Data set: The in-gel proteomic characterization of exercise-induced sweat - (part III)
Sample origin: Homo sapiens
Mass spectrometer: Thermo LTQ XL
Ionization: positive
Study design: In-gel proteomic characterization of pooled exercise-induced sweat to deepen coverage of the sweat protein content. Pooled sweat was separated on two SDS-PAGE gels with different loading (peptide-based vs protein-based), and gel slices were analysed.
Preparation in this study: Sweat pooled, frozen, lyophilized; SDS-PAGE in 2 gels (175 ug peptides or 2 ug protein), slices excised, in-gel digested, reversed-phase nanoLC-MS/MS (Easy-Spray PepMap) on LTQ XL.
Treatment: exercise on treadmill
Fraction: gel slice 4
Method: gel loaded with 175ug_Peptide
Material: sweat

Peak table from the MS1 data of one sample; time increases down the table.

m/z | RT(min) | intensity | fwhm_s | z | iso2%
356.894 | 62.24 | 1.7e3 | 26 | - | -
358.890 | 62.28 | 1.4e3 | 18 | - | -
371.944 | 62.40 | 1.5e3 | 8 | - | -
489.056 | 62.40 | 8.9e2 | 9 | - | -
402.965 | 62.50 | 2.1e3 | 37 | - | -
420.993 | 62.50 | 1.4e3 | 44 | - | -
403.814 | 62.56 | 1.4e3 | 15 | - | -
1521.742 | 62.59 | 1.5e3 | 14 | - | -
416.036 | 62.61 | 1.7e3 | 21 | - | -
682.867 | 62.67 | 9.3e2 | 7 | - | -
431.087 | 62.69 | 9.9e2 | 15 | - | -
503.108 | 62.72 | 1.8e3 | 41 | - | -
489.056 | 62.79 | 1.2e3 | 17 | - | -
357.795 | 62.81 | 1.1e3 | 16 | - | -
475.004 | 62.86 | 1.5e3 | 16 | - | -
401.789 | 62.86 | 1.1e3 | 14 | - | -
412.793 | 63.00 | 1.3e3 | 13 | - | -
368.845 | 63.05 | 1.6e3 | 35 | - | -
401.789 | 63.21 | 1.4e3 | 44 | - | -
427.757 | 63.21 | 1.0e3 | 15 | - | -
372.836 | 63.23 | 1.2e3 | 21 | - | -
394.302 | 63.26 | 1.2e3 | 15 | - | -
417.034 | 63.27 | 1.2e3 | 17 | - | -
359.789 | 63.27 | 9.8e2 | 13 | - | -
421.752 | 63.27 | 7.0e2 | 14 | - | -
356.895 | 63.30 | 1.4e3 | 13 | - | -
350.811 | 63.30 | 9.5e2 | 16 | - | -
356.787 | 63.47 | 1.1e3 | 33 | - | -
416.037 | 63.53 | 1.3e3 | 17 | - | -
488.729 | 63.58 | 7.9e2 | 13 | - | -
489.056 | 63.63 | 1.6e3 | 18 | - | -
376.845 | 63.63 | 1.1e3 | 38 | - | -
352.842 | 63.64 | 7.8e2 | 24 | - | -
399.006 | 63.70 | 1.2e3 | 15 | - | -
441.298 | 63.72 | 8.5e2 | 15 | - | -
374.854 | 63.77 | 1.3e3 | 13 | - | -
372.836 | 63.77 | 1.0e3 | 12 | - | -
373.082 | 63.82 | 1.0e3 | 13 | - | -
682.877 | 63.82 | 9.5e2 | 10 | - | -
